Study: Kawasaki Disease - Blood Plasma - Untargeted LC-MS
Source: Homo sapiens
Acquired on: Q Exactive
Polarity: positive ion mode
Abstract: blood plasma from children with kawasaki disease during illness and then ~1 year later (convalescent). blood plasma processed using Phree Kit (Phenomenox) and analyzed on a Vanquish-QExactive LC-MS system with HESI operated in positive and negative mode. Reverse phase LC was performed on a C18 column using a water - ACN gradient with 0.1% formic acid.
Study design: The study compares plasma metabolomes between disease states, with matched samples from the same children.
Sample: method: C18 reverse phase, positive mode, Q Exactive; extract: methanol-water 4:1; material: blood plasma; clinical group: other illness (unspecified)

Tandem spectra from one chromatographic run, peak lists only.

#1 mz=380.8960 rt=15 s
n	Peak m/z	abundance
1	62.9823	21
2	80.9481	24
3	82.9452	4
4	132.0032	7
5	146.0194	4
6	171.9962	5
7	196.8659	4
8	199.9909	100
9	204.0258	5
10	226.0072	4
11	255.0334	35
12	269.0495	10
13	295.0270	7
14	309.0417	5
15	323.0209	29
16	335.0212	3
17	337.0360	21
18	353.0308	9

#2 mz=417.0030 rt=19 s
n	Peak m/z	abundance
1	62.9822	4
2	199.9909	34
3	255.0330	11
4	323.0202	8
5	337.0356	5
6	359.0444	6
7	381.0266	100

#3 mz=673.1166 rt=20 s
n	Peak m/z	abundance
1	54.8946	4
2	96.8946	4
3	121.9013	4
4	132.0033	9
5	199.9908	9
6	203.0759	5
7	204.0252	14
8	315.0805	69
9	337.0629	100
10	381.0268	35
11	487.4397	5
12	525.1642	5

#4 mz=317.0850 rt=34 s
n	Peak m/z	abundance
1	55.0613	6
2	71.0958	5
3	95.8906	6
4	127.1212	6
5	177.7993	6
6	184.0461	7
7	231.0561	17
8	289.0610	28
9	317.0879	100

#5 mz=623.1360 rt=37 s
n	Peak m/z	abundance
1	159.0406	6
2	225.0551	20
3	232.8583	5
4	243.0668	15
5	249.0334	6
6	269.0448	14
7	287.0555	41
8	305.0672	13
9	331.0452	100
10	372.0992	6
11	377.0049	5
12	493.0969	6

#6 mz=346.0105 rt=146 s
n	Peak m/z	abundance
1	63.9608	6
2	70.0655	16
3	99.9482	6
4	112.0997	100
5	116.9506	6
6	130.9665	10
7	132.9196	6
8	157.0058	7
9	172.0302	10
10	186.0457	9
11	217.0280	15
12	230.0369	6
13	302.0187	37
14	346.0074	7

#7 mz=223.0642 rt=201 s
n	Peak m/z	abundance
1	56.8243	17
2	60.6551	18
3	66.1713	18
4	84.9599	44
5	124.7899	24
6	143.5747	22
7	166.2942	24
8	223.0636	100

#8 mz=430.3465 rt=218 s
n	Peak m/z	abundance
1	81.0702	3
2	85.0287	13
3	145.1009	4
4	173.1324	3
5	199.1489	3
6	217.1895	6
7	227.1433	5
8	287.2237	3
9	341.2782	6
10	358.2824	21
11	359.2893	100
12	359.3340	5
13	377.3003	35

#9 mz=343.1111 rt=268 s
n	Peak m/z	abundance
1	105.0701	4
2	117.0701	8
3	161.1328	5
4	172.9530	4
5	189.0366	12
6	191.0161	4
7	193.0314	3
8	204.9951	5
9	215.0522	100
10	231.0471	4
11	233.0624	6
12	235.0787	11
13	241.0424	16
14	247.0425	6
15	249.0579	3
16	264.0685	4
17	279.0682	30
18	320.0944	6

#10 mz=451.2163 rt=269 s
n	Peak m/z	abundance
1	56.9654	95
2	72.9601	14
3	115.0067	11
4	133.0176	6
5	215.0742	8
6	217.0900	12
7	219.1060	27
8	221.0858	6
9	233.0855	55
10	235.1008	28
11	237.1166	54
12	247.0653	5
13	249.0808	7
14	251.0957	29
15	255.1267	6
16	281.1065	59
17	299.1171	85
18	451.2164	100

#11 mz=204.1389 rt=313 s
n	Peak m/z	abundance
1	72.9374	6
2	84.9597	8
3	107.9327	4
4	113.9639	53
5	131.9743	20
6	154.9906	5
7	173.1626	3
8	189.1150	4
9	204.1387	100

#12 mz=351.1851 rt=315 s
n	Peak m/z	abundance
1	56.9653	7
2	80.9274	6
3	147.0030	5
4	203.0585	6
5	255.1288	8
6	259.1220	7
7	295.1570	7
8	307.1954	45
9	325.2052	100
10	351.1847	93

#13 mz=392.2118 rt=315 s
n	Peak m/z	abundance
1	89.0623	6
2	164.9617	6
3	213.0797	6
4	307.1945	34
5	325.2051	45
6	351.1858	100
7	369.1953	100
8	388.2516	7

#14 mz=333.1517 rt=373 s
n	Peak m/z	abundance
1	71.0857	6
2	76.9489	5
3	92.9210	7
4	128.9628	6
5	255.0681	6
6	329.1201	11
7	331.1371	17
8	333.1512	100
